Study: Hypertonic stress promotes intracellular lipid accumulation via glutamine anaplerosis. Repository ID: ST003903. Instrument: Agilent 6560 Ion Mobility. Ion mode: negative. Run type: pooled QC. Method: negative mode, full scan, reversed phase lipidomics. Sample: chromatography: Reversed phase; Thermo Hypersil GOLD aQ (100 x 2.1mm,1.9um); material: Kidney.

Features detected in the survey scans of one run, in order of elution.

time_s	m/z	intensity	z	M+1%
671	285.207	1.2e4	-	-
671	614.311	1.2e4	-	-
671	637.330	1.2e4	-	-
671	157.051	1.1e4	-	-
671	721.371	1.1e4	-	-
671	739.604	1.1e4	-	-
671	137.061	1.1e4	-	-
671	697.376	1.1e4	-	-
671	645.322	1.1e4	-	-
671	573.300	1.1e4	-	-
671	467.373	1.1e4	-	-
671	569.304	1.1e4	-	-
671	626.302	1.1e4	-	-
671	761.392	1.1e4	-	-
671	471.258	1.1e4	-	-
671	837.677	1.1e4	-	-
671	612.314	1.0e4	-	-
671	443.227	1.0e4	-	-
671	389.181	1.0e4	-	-
671	489.231	1.0e4	-	-
671	465.234	1.0e4	-	-
671	169.087	1.0e4	-	-
671	417.212	1.0e4	-	-
671	893.709	9.3e3	-	-
671	457.279	9.1e3	-	-
672	679.584	2.3e4	-	-
672	719.616	2.2e4	1	55
672	474.286	2.1e4	-	-
672	637.556	2.0e4	-	-
672	781.491	1.7e4	-	-
672	677.569	1.7e4	-	-
672	605.550	1.7e4	-	-
672	871.548	1.7e4	-	-
672	649.574	1.7e4	-	-
672	793.656	1.6e4	1	58
672	563.304	1.5e4	-	-
672	521.493	1.5e4	-	-
672	723.644	1.5e4	-	-
672	735.645	1.5e4	-	-
672	387.201	1.4e4	-	-
